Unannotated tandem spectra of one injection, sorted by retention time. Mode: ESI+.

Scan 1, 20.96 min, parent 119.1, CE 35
60.0:4 63.0:100 69.1:21 72.0:9 73.0:5 74.0:17 75.0:14 90.0:14 97.5:8 98.5:4 99.3:6 100.0:6 101.0:36 102.0:63 107.3:4 108.2:4 110.0:11 119.1:4

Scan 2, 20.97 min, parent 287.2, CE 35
109.2:13 119.0:100 120.1:11 148.1:6 177.0:22 225.0:8 241.1:15 242.1:6 243.2:11 245.5:6 251.3:11 259.3:6 264.2:6 269.2:98 270.2:16 271.3:9 273.2:9 277.9:26

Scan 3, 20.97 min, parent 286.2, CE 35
119.1:100 215.1:7 225.9:12 240.3:8 241.3:19 242.1:8 244.2:11 245.1:9 250.1:8 251.2:7 256.3:5 257.4:6 258.2:6 268.2:88 269.2:25 271.2:20 276.9:24 286.2:7

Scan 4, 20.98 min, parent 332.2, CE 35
119.0:38 146.9:72 243.3:9 269.1:27 285.1:11 286.0:18 287.1:100 288.3:10 289.6:8 303.7:9 311.6:14 314.2:83 315.2:17 316.2:7 317.2:10 319.9:10 322.9:20 323.8:8

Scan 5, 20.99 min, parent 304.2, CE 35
183.1:8 221.8:7 222.9:7 223.9:11 241.2:28 242.6:11 243.2:10 244.9:14 245.7:11 259.2:7 260.3:7 262.4:7 274.2:7 286.0:42 286.9:100 289.4:5 295.1:13 295.9:8

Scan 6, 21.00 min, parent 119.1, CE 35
60.0:5 63.0:100 69.0:20 72.1:10 73.0:5 74.1:11 75.0:13 89.1:4 90.0:15 91.1:4 97.5:11 98.7:8 99.9:7 101.0:33 102.0:58 107.3:4 110.0:9 118.9:5

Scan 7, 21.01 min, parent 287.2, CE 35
119.1:100 120.1:12 177.2:37 213.2:9 227.3:9 241.2:15 243.2:10 245.1:15 246.1:13 251.2:9 259.3:15 264.0:14 268.5:14 269.1:67 270.3:24 271.3:8 278.0:43 278.6:9

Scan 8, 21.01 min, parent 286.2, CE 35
119.0:100 223.1:14 240.4:14 241.1:25 242.1:15 244.2:25 245.3:13 250.3:17 256.1:9 258.1:18 262.9:19 264.1:10 268.2:96 269.2:33 271.3:32 277.0:60 277.8:17 286.1:15

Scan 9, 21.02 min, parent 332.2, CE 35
119.0:36 146.8:44 193.2:12 240.8:11 262.5:12 269.1:22 286.3:45 287.2:75 288.2:14 290.3:14 296.4:11 311.3:31 314.1:100 315.2:31 316.2:11 317.3:12 319.9:27 322.6:25

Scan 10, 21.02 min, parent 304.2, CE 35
119.1:5 183.2:11 240.5:7 241.2:49 242.3:6 243.5:8 245.5:8 258.2:8 259.1:7 260.1:7 263.1:5 276.2:6 283.3:6 286.1:62 287.0:100 294.6:5 295.4:13 304.2:8

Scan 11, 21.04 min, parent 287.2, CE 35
119.0:41 177.2:22 228.3:9 231.6:13 241.2:25 243.2:16 245.2:12 251.2:11 258.3:11 259.3:9 264.3:9 269.2:100 270.3:29 272.5:11 273.3:19 275.1:14 277.6:24 278.4:34

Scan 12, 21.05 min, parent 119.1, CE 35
63.0:8 68.9:3 72.0:8 73.0:3 75.0:20 90.0:22 91.0:5 98.3:6 101.1:11 102.0:100 107.2:4 110.0:4

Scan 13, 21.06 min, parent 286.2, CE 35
119.0:25 239.4:15 241.2:31 242.2:10 243.2:11 244.3:16 245.1:21 257.2:15 263.3:13 264.3:10 268.2:100 269.2:41 269.8:14 271.0:26 272.3:11 276.9:37 277.7:19 286.4:13

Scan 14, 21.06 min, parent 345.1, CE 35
140.0:9 204.2:5 206.1:100 313.2:12 327.2:4

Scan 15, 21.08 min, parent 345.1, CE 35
140.0:13 141.1:5 204.1:5 205.1:6 206.2:100 207.1:82 313.2:7 314.3:18 328.2:7

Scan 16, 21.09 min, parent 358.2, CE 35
145.1:6 146.1:9 147.1:6 212.2:4 213.4:19 214.2:73 215.2:100 216.1:62 217.2:17 314.3:3 326.2:6 327.2:22 328.2:8 341.5:3 342.3:9

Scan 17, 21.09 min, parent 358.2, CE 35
144.1:4 145.1:8 146.1:9 147.1:4 211.2:3 212.3:15 213.2:52 214.2:100 215.2:73 216.2:37 217.1:8 313.2:5 325.4:6 326.3:22 327.3:8 340.3:4 341.3:11

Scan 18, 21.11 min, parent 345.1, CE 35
140.1:10 204.1:7 206.1:100 207.1:18 313.2:14 314.3:4

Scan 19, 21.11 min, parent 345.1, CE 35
140.1:13 204.2:6 205.4:7 206.1:100 207.2:59 313.3:10 314.2:11 328.2:5

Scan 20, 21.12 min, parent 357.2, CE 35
144.1:4 145.1:10 146.1:10 147.1:5 212.2:10 213.2:58 214.2:100 215.2:89 216.2:41 217.3:8 313.2:4 314.1:3 324.0:4 326.3:26 327.3:12 340.5:4 341.2:15 344.3:4

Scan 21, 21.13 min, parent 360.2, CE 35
145.2:8 146.1:8 147.1:6 212.3:4 213.2:15 214.3:71 215.2:100 216.2:60 217.1:14 297.2:6 314.2:4 315.1:3 324.9:3 326.3:4 327.3:23 328.2:9 342.3:11

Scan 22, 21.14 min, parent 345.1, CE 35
140.0:12 141.1:4 204.1:5 205.3:6 206.2:100 207.2:62 313.2:11 314.2:12 327.3:3 328.3:5

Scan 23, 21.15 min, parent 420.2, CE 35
243.3:7 330.4:6 331.2:27 347.6:5 349.0:16 358.1:4 359.2:12 365.1:11 366.3:32 376.1:12 377.3:25 378.2:4 387.1:100 393.6:6 403.4:7 404.3:17 405.0:13 413.1:5

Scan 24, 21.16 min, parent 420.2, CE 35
243.2:9 329.5:7 330.2:32 347.0:6 348.0:22 357.4:9 358.3:13 364.3:20 365.1:36 374.7:4 375.5:7 376.3:15 385.7:22 386.3:100 392.8:11 402.2:9 403.2:25 403.9:14

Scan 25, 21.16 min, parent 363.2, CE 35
147.2:9 215.6:19 216.4:50 217.1:100 273.3:9 299.2:15 300.3:93 301.3:23 317.2:23 318.2:27 319.2:12 328.2:18 329.2:13 330.3:29 331.3:15 344.4:10 345.2:67 354.0:15

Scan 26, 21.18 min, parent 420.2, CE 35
243.2:6 330.1:18 331.2:32 348.0:23 349.0:22 358.3:4 359.3:5 365.2:8 366.3:13 367.2:11 376.2:5 377.2:8 386.2:87 387.3:100 393.4:3 403.2:8 404.1:21 405.0:9

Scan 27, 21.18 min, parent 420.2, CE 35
243.2:8 329.4:5 330.2:34 347.1:5 348.0:21 357.2:6 358.3:7 364.2:15 365.2:33 375.3:7 376.3:12 377.3:6 385.1:8 386.3:100 393.0:11 402.2:6 403.3:21 404.0:14

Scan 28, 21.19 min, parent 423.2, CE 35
243.2:18 244.2:9 245.2:7 332.2:21 349.1:9 349.9:18 366.2:50 367.2:100 368.3:11 377.3:15 378.3:39 387.4:21 388.2:82 394.5:23 395.2:19 404.4:10 405.3:33 406.2:10

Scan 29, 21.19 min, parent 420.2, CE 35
243.3:16 244.3:7 329.1:30 339.3:4 346.9:18 357.2:24 363.2:42 364.2:56 365.3:5 374.1:8 375.3:22 376.3:5 385.1:100 391.6:11 392.3:6 401.4:5 402.2:22 403.1:13

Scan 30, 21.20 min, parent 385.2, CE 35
132.2:5 175.1:4 193.1:5 194.1:3 277.2:4 294.1:4 295.1:6 312.1:64 313.2:100 354.2:4 358.7:3 368.3:5 369.2:7

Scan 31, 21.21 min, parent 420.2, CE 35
243.2:4 330.1:20 331.2:30 346.9:6 347.9:23 349.0:26 365.3:8 366.2:12 367.2:13 376.2:5 377.1:8 378.3:6 386.2:93 387.2:100 394.0:4 403.1:7 403.9:19 405.0:16

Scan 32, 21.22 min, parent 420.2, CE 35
243.1:9 245.3:5 329.2:3 330.2:27 347.7:23 357.3:4 358.2:4 364.2:9 365.2:26 375.3:6 376.3:15 386.2:100 392.7:4 393.3:3 402.5:6 403.3:20 403.9:13 412.0:4

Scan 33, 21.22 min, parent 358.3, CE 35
109.0:24 127.0:17 145.0:100 146.1:8 213.2:5 214.2:5 215.2:3 295.1:5 312.1:18 313.0:47 320.6:4 340.3:10

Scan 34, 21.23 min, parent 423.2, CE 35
243.2:5 244.2:6 331.1:6 332.1:29 349.3:10 350.0:21 360.2:6 366.2:7 367.2:40 368.4:9 377.0:11 378.3:21 379.4:5 382.0:15 388.1:100 394.8:5 405.3:39 406.1:11

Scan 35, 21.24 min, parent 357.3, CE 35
109.1:23 127.0:17 145.0:100 146.1:6 212.2:3 213.2:4 311.8:66 339.3:11

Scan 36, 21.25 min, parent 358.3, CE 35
109.1:20 127.0:17 145.0:100 146.0:6 213.3:3 214.2:4 215.2:3 311.5:12 312.1:30 313.0:31 339.2:6 340.2:5

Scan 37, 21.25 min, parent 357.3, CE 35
109.0:25 127.0:19 145.0:100 146.0:6 212.2:3 213.2:4 214.1:4 311.2:15 312.0:49 339.3:10

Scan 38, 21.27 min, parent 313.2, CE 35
109.1:34 127.1:17 131.0:20 132.1:25 145.0:81 146.1:12 174.3:9 175.2:15 176.1:16 219.1:10 251.1:9 255.3:10 267.3:19 269.2:10 271.3:16 277.1:22 285.2:18 295.1:100

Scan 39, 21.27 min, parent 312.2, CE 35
109.1:41 127.0:24 131.1:17 132.1:15 144.1:51 145.0:75 175.2:21 267.2:12 268.3:12 269.3:15 276.0:17 283.2:13 284.2:21 288.7:12 290.9:14 294.1:100 297.3:14 303.5:14

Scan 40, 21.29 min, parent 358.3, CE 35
109.1:24 127.0:18 145.0:100 146.2:8 212.1:4 213.1:13 214.2:14 215.2:10 216.3:5 295.3:5 311.5:10 312.2:35 313.1:25 325.3:3 339.3:8 340.2:6 341.1:4

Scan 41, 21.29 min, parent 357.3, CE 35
109.1:25 127.0:17 145.0:100 146.1:6 211.3:6 212.2:10 213.2:14 214.1:13 215.2:7 294.2:4 295.3:4 311.1:14 312.1:50 324.3:4 339.2:17 340.6:4

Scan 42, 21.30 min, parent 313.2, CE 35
109.1:22 127.1:11 132.1:13 145.0:62 174.1:11 190.0:22 192.1:10 239.0:17 255.3:10 268.2:9 269.2:11 271.2:15 277.2:13 284.3:9 285.3:23 295.2:100 296.2:9 304.0:11

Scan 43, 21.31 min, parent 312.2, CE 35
109.0:29 127.2:22 131.1:16 144.1:57 145.0:60 237.0:20 238.1:45 265.4:14 267.3:14 269.2:13 270.3:14 276.1:14 284.2:33 288.9:12 293.3:21 294.1:100 303.0:15 312.0:16

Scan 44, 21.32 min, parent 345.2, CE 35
206.1:20 207.1:34 208.2:12 236.5:11 237.2:29 238.1:27 239.2:9 255.1:12 256.0:13 293.2:15 294.1:16 295.2:6 303.2:7 309.4:8 310.5:25 311.1:100 312.0:98 313.0:22

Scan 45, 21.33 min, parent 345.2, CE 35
140.0:4 206.2:25 207.2:27 237.0:31 254.3:4 255.0:12 293.2:14 301.2:4 309.0:9 310.9:100 314.2:5 328.3:3

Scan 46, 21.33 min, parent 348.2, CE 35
132.1:4 206.2:4 207.3:8 208.2:9 209.2:7 236.9:8 238.1:12 239.1:40 256.2:7 257.1:16 294.4:5 295.3:20 301.9:6 303.2:12 304.3:5 310.9:32 312.1:38 313.0:100

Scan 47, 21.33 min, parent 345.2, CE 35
140.1:10 204.2:6 206.1:100 236.0:23 254.1:8 291.6:4 292.3:11 309.9:70 313.2:14 327.2:6

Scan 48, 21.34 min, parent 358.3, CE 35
109.1:27 127.0:23 144.3:14 145.0:100 146.1:15 212.2:35 213.1:73 214.2:88 215.2:52 216.2:20 295.2:24 296.2:14 312.1:28 313.0:64 325.3:20 326.4:13 340.3:33 349.4:8

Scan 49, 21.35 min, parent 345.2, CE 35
206.2:12 207.1:22 208.2:8 236.5:11 237.1:26 238.1:25 239.1:11 255.1:10 256.0:10 257.1:6 293.1:17 294.1:16 301.1:6 309.5:6 310.3:11 311.0:100 312.0:90 313.0:24

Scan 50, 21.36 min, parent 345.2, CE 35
206.0:24 207.1:22 236.5:12 237.2:23 254.1:3 255.0:11 293.2:19 308.6:3 309.4:7 310.8:100 314.3:5 328.2:3

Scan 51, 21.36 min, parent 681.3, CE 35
259.2:3 301.3:10 319.2:14 337.2:16 631.0:11 645.2:49 649.3:5 663.2:100

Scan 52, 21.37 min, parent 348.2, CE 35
206.2:5 207.2:6 208.2:7 209.2:6 236.9:7 238.0:13 239.1:32 256.3:8 257.1:11 294.3:6 295.2:18 302.3:3 303.3:12 304.3:5 310.8:32 312.0:34 313.0:100 330.3:4

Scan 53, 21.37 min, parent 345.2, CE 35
140.1:10 204.2:6 206.1:100 235.0:3 236.1:28 254.1:12 292.1:17 307.9:3 309.3:12 310.0:81 313.2:15 327.2:8

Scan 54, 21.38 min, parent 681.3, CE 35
301.2:9 319.2:15 337.1:16 631.1:13 645.2:57 646.2:3 663.3:100 664.3:6

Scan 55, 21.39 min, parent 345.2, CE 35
206.2:5 207.2:7 208.1:7 237.2:10 238.1:37 255.1:4 256.0:14 293.2:3 294.2:21 302.2:5 303.3:3 309.5:8 310.4:11 311.3:31 312.0:100 329.2:5

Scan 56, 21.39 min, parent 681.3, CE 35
259.3:3 301.3:11 302.3:7 319.2:16 320.2:11 337.2:17 338.2:11 631.2:4 632.2:6 645.6:20 646.3:38 649.2:3 650.3:7 663.4:21 664.3:100

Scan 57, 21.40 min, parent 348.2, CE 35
207.1:6 208.1:5 209.2:5 236.4:7 237.4:6 238.3:15 239.1:35 256.2:6 257.1:15 294.2:7 295.2:23 303.2:13 304.2:6 310.6:16 311.3:21 312.2:47 313.0:100 330.2:6

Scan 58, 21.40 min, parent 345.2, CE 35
206.1:17 207.2:20 237.0:39 254.3:4 255.2:13 293.2:24 301.3:3 309.3:4 310.3:16 311.0:100 314.3:3 328.2:5

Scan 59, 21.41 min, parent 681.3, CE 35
301.2:10 319.2:15 337.1:19 631.2:13 645.1:57 646.3:4 663.3:100 664.4:7

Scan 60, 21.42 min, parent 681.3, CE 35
259.2:4 301.1:8 302.2:6 319.2:15 320.3:9 337.1:16 338.2:11 632.2:12 645.5:18 646.3:42 650.3:7 663.3:17 664.3:100

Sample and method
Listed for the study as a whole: Medicago truncatula, blank sample
Instrument: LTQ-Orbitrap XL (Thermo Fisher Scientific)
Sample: organism: Medicago truncatula; tissue: shoot; cultivar: Jemalong A17; treatment: 13C-labeled
Study: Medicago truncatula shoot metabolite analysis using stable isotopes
